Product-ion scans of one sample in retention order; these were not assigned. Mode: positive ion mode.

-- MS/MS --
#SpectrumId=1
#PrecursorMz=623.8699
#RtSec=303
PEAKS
622.029; I=1000
540.006; I=101
477.988; I=45
133.085; I=41
558.017; I=35
177.112; I=31
393.970; I=28
475.993; I=28
455.987; I=23

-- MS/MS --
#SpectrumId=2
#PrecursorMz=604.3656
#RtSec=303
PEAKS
133.085; I=1000
177.111; I=341
102.067; I=325
155.098; I=319
124.080; I=280
146.093; I=123
120.080; I=113
129.099; I=84
110.068; I=72
131.069; I=71
244.091; I=56
134.089; I=55
209.140; I=55
526.281; I=50

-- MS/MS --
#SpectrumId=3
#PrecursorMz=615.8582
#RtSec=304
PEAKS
133.084; I=1000
201.122; I=540
177.111; I=522
144.075; I=386
284.136; I=362
124.078; I=338
166.090; I=276
110.071; I=262
229.118; I=260
159.105; I=253
605.269; I=243
159.091; I=213
293.138; I=213
120.082; I=192

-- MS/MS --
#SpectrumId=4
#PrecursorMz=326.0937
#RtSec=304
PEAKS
291.123; I=1000
326.093; I=786
209.067; I=248
292.127; I=231
249.089; I=207
244.039; I=155
290.119; I=150
285.065; I=138
258.049; I=120
223.089; I=119
250.095; I=102
251.106; I=102
210.070; I=82
309.068; I=82

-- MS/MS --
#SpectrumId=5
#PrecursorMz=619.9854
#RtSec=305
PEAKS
540.019; I=1000
201.128; I=502
478.001; I=424
558.031; I=349
393.980; I=299
476.005; I=260
229.123; I=185
284.147; I=180
413.987; I=161
331.962; I=161
415.982; I=148
256.149; I=133
455.999; I=128
110.074; I=117

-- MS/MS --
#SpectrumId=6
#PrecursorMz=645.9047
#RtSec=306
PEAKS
133.090; I=1000
177.117; I=767
144.081; I=661
166.094; I=360
221.145; I=264
188.109; I=226
155.103; I=143
124.083; I=119
134.094; I=108
102.070; I=94
146.097; I=84
265.172; I=81
131.075; I=80
199.132; I=76

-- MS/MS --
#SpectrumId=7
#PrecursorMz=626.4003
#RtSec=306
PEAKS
623.052; I=1000
133.089; I=686
624.052; I=367
102.070; I=290
177.117; I=256
124.084; I=249
155.103; I=151
146.098; I=142
622.049; I=103
129.105; I=86
559.031; I=81
131.074; I=80
221.145; I=78
541.027; I=76

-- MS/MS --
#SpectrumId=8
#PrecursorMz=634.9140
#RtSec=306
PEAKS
133.090; I=1000
177.118; I=646
144.082; I=313
124.082; I=291
166.096; I=230
129.104; I=188
221.142; I=168
102.071; I=149
243.124; I=120
210.118; I=113
201.125; I=110
178.121; I=102
110.074; I=99
155.104; I=99

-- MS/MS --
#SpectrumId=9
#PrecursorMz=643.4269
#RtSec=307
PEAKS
133.089; I=1000
177.117; I=515
144.081; I=474
166.094; I=326
199.131; I=199
221.144; I=196
188.107; I=184
210.121; I=160
146.098; I=153
110.079; I=143
120.085; I=138
201.126; I=135
155.103; I=134
117.094; I=130

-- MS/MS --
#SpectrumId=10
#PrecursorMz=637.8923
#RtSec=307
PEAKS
133.090; I=1000
177.118; I=541
144.082; I=307
201.129; I=262
129.105; I=249
166.095; I=206
120.083; I=162
231.109; I=160
102.070; I=157
124.082; I=138
132.085; I=136
226.162; I=136
227.110; I=132
205.105; I=129

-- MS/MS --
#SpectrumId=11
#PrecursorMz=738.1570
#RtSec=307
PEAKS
237.140; I=1000
159.094; I=699
129.105; I=563
244.099; I=502
350.226; I=489
132.103; I=485
220.110; I=461
203.145; I=454
110.074; I=391
166.065; I=374
173.093; I=333
351.232; I=317
251.158; I=313
451.276; I=284

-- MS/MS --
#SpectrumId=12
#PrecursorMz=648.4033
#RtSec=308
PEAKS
133.089; I=1000
177.116; I=566
124.083; I=283
155.102; I=267
102.069; I=247
146.096; I=194
159.095; I=112
111.074; I=103
175.100; I=94
221.144; I=81
134.093; I=81
131.073; I=78
168.110; I=67
117.093; I=64

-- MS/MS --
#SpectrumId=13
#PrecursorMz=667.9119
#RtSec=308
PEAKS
133.088; I=1000
177.116; I=842
144.080; I=489
166.094; I=419
622.041; I=313
221.144; I=252
188.107; I=196
155.101; I=161
210.120; I=156
124.083; I=109
102.068; I=104
178.120; I=100
122.065; I=86
265.169; I=84

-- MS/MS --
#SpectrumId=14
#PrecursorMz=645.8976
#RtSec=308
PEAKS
133.089; I=1000
177.116; I=382
124.084; I=294
102.069; I=278
146.097; I=278
155.102; I=249
129.105; I=108
175.099; I=107
131.073; I=98
199.128; I=85
201.128; I=73
200.143; I=71
178.118; I=61
136.080; I=52

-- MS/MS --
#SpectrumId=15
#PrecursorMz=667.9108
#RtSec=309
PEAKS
133.088; I=1000
177.115; I=958
622.040; I=774
144.079; I=659
166.093; I=342
188.106; I=332
221.143; I=258
129.105; I=185
623.044; I=136
155.101; I=133
102.068; I=119
481.272; I=103
210.120; I=99
134.091; I=99

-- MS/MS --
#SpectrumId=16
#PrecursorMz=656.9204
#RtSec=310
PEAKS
133.088; I=1000
177.115; I=582
221.142; I=203
155.101; I=182
129.105; I=179
102.068; I=165
144.081; I=160
226.157; I=148
199.130; I=143
525.292; I=132
229.120; I=129
146.094; I=123
186.126; I=120
166.092; I=115

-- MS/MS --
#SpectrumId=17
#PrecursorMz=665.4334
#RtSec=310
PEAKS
622.041; I=1000
177.116; I=264
133.087; I=250
144.080; I=153
188.105; I=146
221.140; I=145
129.105; I=139
623.044; I=110
120.084; I=103
152.060; I=74
166.092; I=74
187.111; I=72
136.078; I=71
175.098; I=69

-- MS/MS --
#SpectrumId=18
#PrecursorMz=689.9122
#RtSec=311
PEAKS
133.086; I=1000
177.112; I=724
144.077; I=605
166.089; I=437
221.140; I=315
188.103; I=295
210.114; I=125
232.128; I=104
178.115; I=95
199.125; I=93
120.079; I=84
124.083; I=76
146.094; I=75
155.099; I=74

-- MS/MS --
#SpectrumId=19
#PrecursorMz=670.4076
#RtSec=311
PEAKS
133.086; I=1000
177.112; I=486
102.067; I=328
155.099; I=319
124.081; I=212
221.138; I=192
146.093; I=192
199.124; I=121
134.089; I=112
113.059; I=80
120.080; I=73
622.032; I=72
175.097; I=70
168.110; I=63

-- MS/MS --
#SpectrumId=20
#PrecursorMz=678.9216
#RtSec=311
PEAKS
133.086; I=1000
177.112; I=622
144.076; I=244
221.139; I=224
124.081; I=189
102.067; I=187
155.098; I=129
166.090; I=127
188.102; I=122
199.127; I=102
134.090; I=101
265.164; I=91
146.094; I=86
175.097; I=74

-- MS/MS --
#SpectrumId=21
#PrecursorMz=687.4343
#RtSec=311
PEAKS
133.086; I=1000
177.112; I=701
144.077; I=471
166.089; I=369
188.103; I=279
221.139; I=225
155.099; I=151
124.081; I=98
175.096; I=97
210.117; I=88
232.131; I=77
199.124; I=76
134.090; I=71
265.165; I=69

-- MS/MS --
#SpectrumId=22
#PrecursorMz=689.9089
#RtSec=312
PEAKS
133.086; I=1000
177.112; I=848
144.077; I=511
166.090; I=365
129.101; I=298
221.138; I=242
188.103; I=224
210.113; I=162
124.081; I=161
479.242; I=145
134.087; I=139
120.081; I=122
146.098; I=122
178.114; I=122

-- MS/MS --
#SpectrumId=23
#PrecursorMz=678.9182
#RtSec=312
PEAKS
133.085; I=1000
177.111; I=707
120.080; I=275
201.125; I=272
221.137; I=243
155.098; I=229
178.113; I=223
129.101; I=221
124.078; I=211
144.078; I=188
146.093; I=186
173.129; I=185
212.102; I=183
166.089; I=160

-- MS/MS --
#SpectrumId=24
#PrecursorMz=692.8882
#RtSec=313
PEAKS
133.085; I=1000
177.111; I=678
357.176; I=401
240.097; I=348
258.107; I=274
124.081; I=255
146.092; I=238
692.887; I=233
129.101; I=224
102.066; I=218
155.098; I=196
134.090; I=160
183.075; I=132
428.210; I=130

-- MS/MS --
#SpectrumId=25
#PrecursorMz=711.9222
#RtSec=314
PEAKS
133.085; I=1000
177.111; I=663
144.077; I=487
166.090; I=273
221.138; I=230
188.102; I=188
210.116; I=146
232.129; I=109
175.096; I=98
124.079; I=97
102.067; I=95
129.102; I=95
265.162; I=92
146.093; I=80

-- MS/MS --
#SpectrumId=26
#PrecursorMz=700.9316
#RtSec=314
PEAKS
133.085; I=1000
177.112; I=686
221.139; I=217
102.067; I=211
166.089; I=201
144.077; I=192
155.098; I=172
124.081; I=151
175.095; I=143
146.094; I=137
117.088; I=132
199.125; I=121
131.069; I=83
265.162; I=77

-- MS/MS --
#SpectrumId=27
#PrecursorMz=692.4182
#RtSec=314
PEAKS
133.085; I=1000
177.111; I=405
102.067; I=247
155.098; I=234
124.080; I=220
146.094; I=214
131.070; I=183
120.079; I=144
240.097; I=135
357.174; I=114
329.179; I=100
129.104; I=86
221.138; I=85
258.108; I=78

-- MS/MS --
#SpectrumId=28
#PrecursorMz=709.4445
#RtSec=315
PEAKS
133.085; I=1000
177.112; I=716
144.076; I=350
166.089; I=286
221.138; I=181
155.098; I=163
210.115; I=135
188.103; I=129
124.079; I=113
102.066; I=100
199.126; I=83
175.097; I=80
168.104; I=80
122.063; I=79

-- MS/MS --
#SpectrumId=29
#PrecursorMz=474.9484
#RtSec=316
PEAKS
133.085; I=1000
102.066; I=475
177.111; I=300
124.080; I=220
146.092; I=174
155.099; I=139
134.087; I=76
111.072; I=66
117.089; I=56
178.115; I=47
199.124; I=43
221.137; I=43
168.105; I=42
167.086; I=40

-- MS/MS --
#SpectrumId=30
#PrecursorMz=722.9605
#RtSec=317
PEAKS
133.088; I=1000
177.116; I=616
144.080; I=239
221.143; I=236
166.091; I=229
129.104; I=220
124.083; I=219
102.069; I=187
155.101; I=151
131.071; I=140
136.077; I=137
215.145; I=111
201.126; I=94
186.129; I=88

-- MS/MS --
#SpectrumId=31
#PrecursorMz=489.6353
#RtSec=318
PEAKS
133.088; I=1000
177.115; I=788
124.083; I=433
144.080; I=325
188.108; I=287
102.068; I=245
221.146; I=220
155.102; I=174
240.114; I=173
134.093; I=171
393.219; I=169
139.055; I=158
166.093; I=149
481.271; I=148

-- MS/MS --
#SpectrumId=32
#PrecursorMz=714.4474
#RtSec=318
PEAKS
129.105; I=1000
260.112; I=448
187.148; I=309
133.088; I=297
136.078; I=287
120.082; I=259
215.144; I=230
110.072; I=203
185.095; I=183
244.095; I=178
186.128; I=172
149.076; I=170
233.171; I=164
373.198; I=161

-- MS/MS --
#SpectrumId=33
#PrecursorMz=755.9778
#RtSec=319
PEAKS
133.090; I=1000
177.119; I=672
144.082; I=521
166.096; I=355
221.147; I=321
188.110; I=193
254.151; I=132
210.124; I=131
232.139; I=118
219.128; I=84
309.199; I=81
155.104; I=81
134.094; I=80
265.174; I=77

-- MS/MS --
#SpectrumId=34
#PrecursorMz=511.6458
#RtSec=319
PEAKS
133.090; I=1000
144.082; I=740
177.118; I=680
166.096; I=398
221.147; I=281
138.037; I=188
188.110; I=188
196.092; I=176
182.066; I=171
277.105; I=167
210.123; I=163
233.078; I=156
102.070; I=152
124.083; I=151

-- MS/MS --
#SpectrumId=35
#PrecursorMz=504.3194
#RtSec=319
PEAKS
133.090; I=1000
177.118; I=597
144.081; I=531
166.095; I=323
102.071; I=290
124.085; I=212
174.080; I=195
188.110; I=173
221.147; I=172
196.092; I=135
251.089; I=125
134.095; I=122
199.101; I=122
277.109; I=118

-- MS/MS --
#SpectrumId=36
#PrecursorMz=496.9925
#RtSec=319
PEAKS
133.090; I=1000
177.118; I=532
102.070; I=441
124.084; I=317
146.099; I=145
349.198; I=124
155.104; I=120
221.146; I=102
178.122; I=77
437.252; I=74
166.095; I=73
305.168; I=72
144.081; I=65
393.225; I=65

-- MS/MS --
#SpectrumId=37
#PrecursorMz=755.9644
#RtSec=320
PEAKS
133.088; I=1000
177.116; I=680
144.080; I=352
166.094; I=286
155.102; I=258
221.143; I=251
159.092; I=222
136.077; I=208
102.068; I=202
188.108; I=202
110.073; I=196
120.083; I=183
129.105; I=183
210.120; I=135

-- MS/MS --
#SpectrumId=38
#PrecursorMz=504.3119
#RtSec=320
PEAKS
133.088; I=1000
177.116; I=450
102.069; I=392
124.082; I=217
155.100; I=195
134.092; I=155
144.079; I=120
146.097; I=112
221.143; I=96
131.072; I=86
175.098; I=67
152.060; I=65
137.063; I=58
178.117; I=58

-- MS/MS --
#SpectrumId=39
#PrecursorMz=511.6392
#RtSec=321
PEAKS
133.088; I=1000
177.115; I=645
124.083; I=415
102.069; I=380
146.096; I=288
144.079; I=241
155.101; I=201
349.191; I=145
393.216; I=136
221.144; I=126
437.244; I=90
175.101; I=90
166.093; I=87
178.120; I=84

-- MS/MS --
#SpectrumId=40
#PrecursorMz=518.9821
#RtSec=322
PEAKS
133.088; I=1000
177.114; I=776
144.079; I=467
102.069; I=377
166.091; I=253
174.074; I=184
188.103; I=180
152.061; I=169
124.081; I=162
221.142; I=154
131.064; I=140
146.094; I=126
178.119; I=120
437.241; I=112

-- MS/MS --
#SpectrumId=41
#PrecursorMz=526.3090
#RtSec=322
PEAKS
144.078; I=1000
133.087; I=941
177.114; I=897
166.092; I=372
188.104; I=317
124.080; I=296
155.100; I=259
221.141; I=245
139.050; I=211
147.038; I=188
240.113; I=187
102.067; I=181
138.034; I=176
210.117; I=169

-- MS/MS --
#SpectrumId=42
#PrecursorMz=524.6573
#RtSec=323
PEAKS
133.087; I=1000
177.114; I=685
102.068; I=425
124.081; I=260
146.094; I=259
155.100; I=212
144.078; I=187
221.139; I=181
168.109; I=118
178.117; I=81
166.092; I=77
243.122; I=75
349.187; I=73
199.128; I=63

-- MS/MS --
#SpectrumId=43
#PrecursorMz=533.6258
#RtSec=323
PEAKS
133.079; I=1000
177.103; I=612
144.069; I=556
166.081; I=311
221.128; I=245
188.093; I=200
102.061; I=177
146.087; I=138
124.075; I=134
437.214; I=78
525.260; I=76
161.058; I=72
152.052; I=71
155.091; I=70

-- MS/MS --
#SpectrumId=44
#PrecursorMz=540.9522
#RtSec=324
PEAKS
133.079; I=1000
144.069; I=703
177.104; I=668
166.081; I=564
188.094; I=371
221.127; I=341
138.025; I=208
146.086; I=151
196.076; I=145
210.105; I=137
102.061; I=133
147.030; I=130
131.063; I=121
160.036; I=121

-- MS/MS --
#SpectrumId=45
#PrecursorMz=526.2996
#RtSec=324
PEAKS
133.079; I=1000
177.103; I=477
102.062; I=457
124.074; I=380
146.086; I=207
144.071; I=179
221.127; I=105
166.081; I=87
131.064; I=83
155.092; I=79
393.189; I=79
134.084; I=74
178.107; I=71
113.054; I=65

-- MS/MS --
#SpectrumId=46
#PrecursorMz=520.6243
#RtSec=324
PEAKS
133.079; I=1000
102.062; I=440
177.104; I=348
124.074; I=210
146.087; I=176
155.092; I=152
115.067; I=94
131.061; I=75
113.051; I=68
117.085; I=64
175.087; I=61
221.127; I=50
195.112; I=48
111.069; I=45

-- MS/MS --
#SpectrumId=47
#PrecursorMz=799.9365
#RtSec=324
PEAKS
133.079; I=1000
177.103; I=633
144.070; I=570
166.082; I=531
210.106; I=354
221.129; I=335
129.093; I=309
120.074; I=230
201.110; I=197
232.117; I=175
188.093; I=167
199.111; I=164
173.084; I=156
102.061; I=142

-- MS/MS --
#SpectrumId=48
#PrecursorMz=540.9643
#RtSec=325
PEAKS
133.078; I=1000
177.102; I=603
102.061; I=387
124.073; I=287
144.069; I=259
146.085; I=244
155.089; I=200
221.126; I=135
166.081; I=115
168.097; I=115
437.210; I=112
134.081; I=99
525.258; I=94
175.085; I=78

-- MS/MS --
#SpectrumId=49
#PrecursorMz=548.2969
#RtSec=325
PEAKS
133.078; I=1000
177.102; I=805
144.068; I=478
166.081; I=429
221.126; I=277
146.086; I=241
188.092; I=199
102.061; I=179
124.073; I=174
178.105; I=126
481.233; I=118
155.090; I=115
210.104; I=114
152.049; I=112

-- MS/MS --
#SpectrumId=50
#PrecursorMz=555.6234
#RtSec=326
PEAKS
133.078; I=1000
144.068; I=798
177.102; I=648
166.080; I=504
188.092; I=281
221.126; I=228
210.104; I=161
232.115; I=126
102.061; I=120
265.149; I=115
178.105; I=95
138.024; I=92
182.049; I=89
196.075; I=89

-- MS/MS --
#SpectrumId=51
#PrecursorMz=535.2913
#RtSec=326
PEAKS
133.079; I=1000
102.061; I=446
177.101; I=430
124.073; I=324
146.085; I=167
155.091; I=105
111.068; I=97
117.083; I=82
221.126; I=66
131.061; I=62
159.095; I=60
134.081; I=56
175.088; I=55
178.106; I=52

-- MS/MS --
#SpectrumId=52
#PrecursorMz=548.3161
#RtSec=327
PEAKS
133.083; I=1000
177.109; I=533
102.065; I=448
144.073; I=284
166.086; I=217
155.096; I=215
124.078; I=213
146.093; I=160
221.134; I=135
117.087; I=100
178.111; I=82
188.098; I=81
174.071; I=79
331.169; I=68

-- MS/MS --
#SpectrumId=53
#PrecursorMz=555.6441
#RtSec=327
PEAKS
133.083; I=1000
177.108; I=838
144.074; I=375
102.065; I=289
146.090; I=277
221.135; I=223
155.096; I=213
124.077; I=200
166.087; I=194
393.201; I=168
178.112; I=108
134.086; I=93
196.082; I=89
481.252; I=86

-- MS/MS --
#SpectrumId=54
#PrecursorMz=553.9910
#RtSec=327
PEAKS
133.083; I=1000
177.108; I=612
102.065; I=346
124.077; I=276
146.090; I=226
155.096; I=222
144.074; I=172
221.134; I=94
437.227; I=75
393.205; I=67
481.251; I=66
175.093; I=61
134.086; I=58
111.068; I=54

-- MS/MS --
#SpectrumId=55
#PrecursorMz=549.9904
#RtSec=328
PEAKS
133.083; I=1000
102.065; I=440
177.108; I=345
124.079; I=243
146.090; I=231
111.070; I=89
155.096; I=77
131.066; I=69
159.099; I=63
117.089; I=63
175.093; I=60
134.086; I=57
115.074; I=53
113.058; I=52

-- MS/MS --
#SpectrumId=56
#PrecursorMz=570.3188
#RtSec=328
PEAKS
133.083; I=1000
177.109; I=665
144.074; I=424
166.086; I=383
146.091; I=202
188.098; I=199
221.135; I=192
102.065; I=182
232.125; I=132
131.065; I=121
124.077; I=119
437.224; I=113
160.040; I=100
507.267; I=99

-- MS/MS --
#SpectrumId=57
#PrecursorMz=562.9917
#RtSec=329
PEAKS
133.083; I=1000
177.109; I=590
102.065; I=362
144.073; I=280
124.078; I=262
155.095; I=223
166.087; I=183
221.132; I=174
146.090; I=127
188.101; I=83
210.112; I=79
178.113; I=70
349.179; I=67
168.101; I=67

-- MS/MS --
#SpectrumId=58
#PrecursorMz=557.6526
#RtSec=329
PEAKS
133.083; I=1000
177.110; I=542
124.078; I=540
144.071; I=481
146.090; I=341
102.064; I=309
393.200; I=300
111.070; I=199
221.137; I=193
481.249; I=181
551.300; I=177
166.090; I=171
155.097; I=168
131.067; I=144

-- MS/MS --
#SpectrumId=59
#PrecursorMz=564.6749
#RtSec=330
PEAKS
133.085; I=1000
102.067; I=378
177.112; I=373
124.080; I=299
146.093; I=202
155.098; I=141
111.072; I=94
221.137; I=79
134.089; I=66
131.071; I=52
117.091; I=49
115.074; I=35
113.059; I=32
110.068; I=31

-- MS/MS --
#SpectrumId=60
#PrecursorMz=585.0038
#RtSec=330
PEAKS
177.112; I=1000
144.076; I=994
133.085; I=757
188.101; I=570
166.089; I=423
221.136; I=295
160.046; I=199
146.095; I=195
102.067; I=193
393.208; I=180
210.113; I=164
155.099; I=146
134.088; I=137
199.093; I=137

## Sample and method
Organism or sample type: Homo sapiens
Instrument: maXis
Material: gastrointestinal mucosal biopsy or stool
Method: aqueous extract, maXis
Dataset: Human dataset
Keywords: Human, Gastrointestinal tract
MassIVE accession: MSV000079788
